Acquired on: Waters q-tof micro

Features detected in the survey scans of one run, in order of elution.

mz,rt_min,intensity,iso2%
734.536,3.16,1.6e3,-
750.558,3.16,2.1e3,-
829.557,3.17,2.7e3,-
748.550,3.17,2.0e3,-
828.554,3.18,4.4e3,-
724.549,3.20,3.9e3,-
854.571,3.20,2.3e3,27
623.504,3.20,2.4e3,-
878.571,3.21,1.2e4,20
725.550,3.21,1.6e3,-
776.573,3.21,1.4e3,-
708.557,3.22,1.7e3,-
664.491,3.22,1.7e3,-
802.533,3.22,1.7e3,-
429.373,3.23,9.8e3,-
485.337,3.23,1.6e3,-
469.365,3.24,5.5e3,-
794.588,3.24,1.5e3,-
430.378,3.24,4.8e3,-
470.375,3.24,2.0e3,-
658.481,3.26,2.5e3,-
746.528,3.26,1.5e3,-
818.592,3.27,3.2e3,13
658.474,3.27,1.7e3,-
732.556,3.27,1.6e3,-
690.513,3.27,1.5e3,-
700.494,3.29,4.7e3,-
756.554,3.30,1.7e3,-
662.512,3.31,6.3e3,-
608.463,3.31,1.4e3,-
712.527,3.31,4.6e3,20
738.538,3.32,1.7e3,-
663.514,3.32,2.0e3,-
726.509,3.34,1.8e3,-
712.518,3.34,1.4e3,-
496.337,3.35,2.2e3,-
772.546,3.35,4.0e3,-
748.548,3.35,2.2e3,-
366.372,3.36,4.7e3,-
716.517,3.36,1.9e3,-
690.509,3.37,1.7e3,-
340.357,3.38,2.8e3,-
773.553,3.38,2.0e3,-
788.523,3.38,1.4e3,-
792.492,3.38,1.6e3,-
802.597,3.39,1.9e3,-
800.521,3.39,3.7e3,-
724.487,3.39,1.4e3,-
702.508,3.40,1.1e4,-
892.526,3.40,4.0e3,47
876.551,3.40,6.8e3,18
756.543,3.41,3.6e3,-
495.345,3.41,1.7e3,-
776.578,3.41,8.6e3,-
902.565,3.41,3.7e3,15
623.504,3.41,1.8e3,-
662.510,3.42,3.5e3,-
776.515,3.42,2.9e3,-
918.535,3.42,1.8e3,-
777.575,3.42,4.5e3,-
716.523,3.42,3.6e3,14
751.508,3.42,2.2e3,-
339.287,3.42,1.4e3,-
649.518,3.43,3.3e3,-
918.545,3.43,2.0e3,-
700.525,3.43,1.8e3,-
736.581,3.43,1.9e3,-
521.361,3.43,1.5e3,-
688.529,3.43,2.4e3,-
798.563,3.43,2.3e3,-
505.385,3.43,1.7e3,-
803.539,3.43,1.6e3,-
842.509,3.44,7.5e3,29
750.503,3.44,4.4e3,-
708.551,3.44,3.0e3,-
700.566,3.44,2.1e3,-
862.610,3.44,1.9e3,-
274.093,3.44,1.6e3,-
766.469,3.44,1.5e3,-
1153.721,3.44,8.4e3,27
909.543,3.44,1.9e3,-
1175.713,3.44,1.4e3,-
807.564,3.44,3.3e3,-
723.564,3.44,1.6e3,-
650.527,3.45,1.6e3,-
824.571,3.45,1.4e3,-
762.599,3.45,1.9e3,-
700.586,3.45,1.5e3,-
766.537,3.46,2.8e3,-
762.568,3.46,2.2e3,-
726.519,3.46,1.4e3,-
690.511,3.50,1.6e3,-
750.562,3.50,7.0e3,-
827.542,3.50,2.1e3,-
738.544,3.50,1.7e3,-
792.549,3.51,4.3e3,-
697.525,3.52,7.4e3,10
713.494,3.52,2.2e3,-
751.573,3.52,1.7e3,-
716.463,3.53,1.0e4,17
